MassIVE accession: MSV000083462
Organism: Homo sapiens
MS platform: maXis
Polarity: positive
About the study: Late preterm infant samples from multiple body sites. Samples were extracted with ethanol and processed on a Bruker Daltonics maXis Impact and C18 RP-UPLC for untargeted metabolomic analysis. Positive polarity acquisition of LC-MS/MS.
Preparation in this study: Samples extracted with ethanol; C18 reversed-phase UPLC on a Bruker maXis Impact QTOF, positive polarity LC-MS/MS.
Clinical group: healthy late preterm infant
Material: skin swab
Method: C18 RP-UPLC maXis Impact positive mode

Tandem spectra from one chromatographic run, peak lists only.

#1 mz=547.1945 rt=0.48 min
s over 50%: 337.106
m 15 to 50%: 338.110
w up to 15%: 233.079

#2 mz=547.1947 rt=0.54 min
s over 50%: 337.105
m 15 to 50%: 338.110
w up to 15%: 149.059 233.080 267.055 337.063 407.060

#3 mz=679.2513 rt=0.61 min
s over 50%: 337.105 365.137
m 15 to 50%: 366.140
w up to 15%: 338.109 339.112 367.142

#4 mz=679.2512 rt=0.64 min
s over 50%: 365.137
m 15 to 50%: 337.107 366.139
w up to 15%: 338.110 367.142

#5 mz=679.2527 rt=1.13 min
s over 50%: 337.105 365.136
m 15 to 50%: 366.141
w up to 15%: 338.109

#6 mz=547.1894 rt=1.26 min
s over 50%: 337.106
m 15 to 50%: 338.110
w up to 15%: 149.058 233.081 337.051 339.108

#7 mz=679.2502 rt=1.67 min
s over 50%: 337.106 365.137
m 15 to 50%: 366.139
w up to 15%: 338.109

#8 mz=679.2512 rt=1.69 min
s over 50%: 337.104 365.137
m 15 to 50%: 366.142
w up to 15%: 338.107

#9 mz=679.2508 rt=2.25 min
s over 50%: 337.105 365.137
m 15 to 50%: 366.140
w up to 15%: 338.110 367.147

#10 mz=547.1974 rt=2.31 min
s over 50%: 337.106
m 15 to 50%: 338.112
w up to 15%: 233.078 234.077 339.113

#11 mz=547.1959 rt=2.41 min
s over 50%: 337.107
m 15 to 50%: 233.081
w up to 15%: 234.084 338.108 339.112

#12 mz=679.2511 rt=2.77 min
s over 50%: 337.105 365.137
m 15 to 50%: 366.140
w up to 15%: 338.109

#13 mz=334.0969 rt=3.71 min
s over 50%: 149.060
m 15 to 50%: 105.033
w up to 15%: 150.064 215.022

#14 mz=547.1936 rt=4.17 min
s over 50%: 337.105
m 15 to 50%: 338.107
w up to 15%: 233.079

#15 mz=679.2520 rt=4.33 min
s over 50%: 337.105 365.137
m 15 to 50%: 366.140
w up to 15%: 338.109

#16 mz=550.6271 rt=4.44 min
s over 50%: 337.103 550.628
m 15 to 50%: 338.106
w up to 15%: 233.081 234.085 298.359 407.055 409.054 494.001

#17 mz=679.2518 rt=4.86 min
s over 50%: 337.106 365.136
m 15 to 50%: 366.141
w up to 15%: 338.109

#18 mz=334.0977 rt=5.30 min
s over 50%: 149.060
m 15 to 50%: 105.034
w up to 15%: 150.064 197.012 215.027

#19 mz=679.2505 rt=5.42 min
s over 50%: 337.106 365.136
m 15 to 50%: 366.141
w up to 15%: 338.109 367.140

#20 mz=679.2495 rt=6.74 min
s over 50%: 337.106 365.138
m 15 to 50%: 366.142
w up to 15%: 338.111 367.145

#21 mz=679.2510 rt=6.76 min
s over 50%: 365.137
m 15 to 50%: 337.106 366.141
w up to 15%: 338.110

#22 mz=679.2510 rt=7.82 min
s over 50%: 365.137
m 15 to 50%: 337.105 366.140
w up to 15%: 338.109 367.143

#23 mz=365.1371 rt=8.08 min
s over 50%: 365.137
w up to 15%: 243.102

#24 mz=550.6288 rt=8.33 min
s over 50%: 550.629
w up to 15%: 298.352 337.108

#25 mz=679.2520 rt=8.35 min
s over 50%: 365.137
m 15 to 50%: 337.106 366.141
w up to 15%: 338.111 677.484

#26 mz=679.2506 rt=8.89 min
s over 50%: 365.137
m 15 to 50%: 337.106 366.140
w up to 15%: 338.109

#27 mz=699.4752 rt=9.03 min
s over 50%: 384.328 401.353 699.479
m 15 to 50%: 385.331 665.601 666.604
w up to 15%: 117.073 131.085 255.169 337.108 355.305 356.309 367.303 402.356

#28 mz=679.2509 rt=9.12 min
s over 50%: 365.137
m 15 to 50%: 337.105 366.141 381.386 645.630
w up to 15%: 338.111 646.631

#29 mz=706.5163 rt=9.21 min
s over 50%: 365.136
m 15 to 50%: 337.110 366.141
w up to 15%: 108.087 117.090 233.176

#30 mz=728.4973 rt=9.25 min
s over 50%: 728.498
m 15 to 50%: 337.107
w up to 15%: 621.437 725.499

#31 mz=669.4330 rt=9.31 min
s over 50%: 669.430
w up to 15%: 283.272 667.403 667.552

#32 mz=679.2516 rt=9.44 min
s over 50%: 365.136
m 15 to 50%: 337.105 366.140
w up to 15%: 338.107 677.425

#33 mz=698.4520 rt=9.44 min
s over 50%: 698.449
w up to 15%: 337.105 365.097 401.340 675.450 675.948

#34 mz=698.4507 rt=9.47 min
s over 50%: 698.452
w up to 15%: 384.327 675.446

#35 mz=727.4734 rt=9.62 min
s over 50%: 727.470
w up to 15%: 704.981

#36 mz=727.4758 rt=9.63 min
s over 50%: 727.472
w up to 15%: 704.483

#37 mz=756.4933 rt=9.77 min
s over 50%: 756.494
w up to 15%: 475.288 733.503

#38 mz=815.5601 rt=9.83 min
s over 50%: 815.560
w up to 15%: 337.107

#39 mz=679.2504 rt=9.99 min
s over 50%: 365.138
m 15 to 50%: 337.104 366.138
w up to 15%: 338.111 367.145 677.412

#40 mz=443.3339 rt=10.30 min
s over 50%: 443.336
w up to 15%: 441.318 441.356

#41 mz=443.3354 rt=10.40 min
s over 50%: 443.336
w up to 15%: 399.236 441.362

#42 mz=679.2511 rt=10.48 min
s over 50%: 365.136
m 15 to 50%: 337.108 366.142
w up to 15%: 288.882 338.105 677.411

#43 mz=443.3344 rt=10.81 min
s over 50%: 443.335
w up to 15%: 399.242 441.324

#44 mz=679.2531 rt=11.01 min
s over 50%: 365.139
m 15 to 50%: 337.105 366.139
w up to 15%: 288.880 290.874 313.897 338.108 339.116 367.143 677.413

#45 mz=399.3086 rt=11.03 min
s over 50%: 399.308
w up to 15%: 115.963 118.970 133.974 397.298

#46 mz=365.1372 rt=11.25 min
s over 50%: 365.137
w up to 15%: 243.096

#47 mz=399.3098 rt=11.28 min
s over 50%: 399.310
m 15 to 50%: 115.964
w up to 15%: 116.972 126.966 248.071 250.072 352.681 353.181 353.681 397.289

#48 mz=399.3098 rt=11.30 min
s over 50%: 399.309
w up to 15%: 115.964 117.959 133.972 135.974 352.687 397.295

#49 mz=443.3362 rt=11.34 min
s over 50%: 443.335
m 15 to 50%: 352.680 353.677
w up to 15%: 353.180 354.181 389.170 399.231 440.509 441.311

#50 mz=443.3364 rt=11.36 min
s over 50%: 443.335
w up to 15%: 259.033 352.685 353.186 353.680 389.170 399.233 441.321

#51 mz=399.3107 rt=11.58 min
s over 50%: 399.308
w up to 15%: 115.965 116.966 117.958 133.975 149.986 397.302

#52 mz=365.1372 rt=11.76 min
s over 50%: 365.136

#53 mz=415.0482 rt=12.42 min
s over 50%: 149.061
m 15 to 50%: 105.033 239.001 283.028
w up to 15%: 150.063 150.985 168.994 177.001 194.980 195.012 212.985 220.987 230.997 265.017 284.034
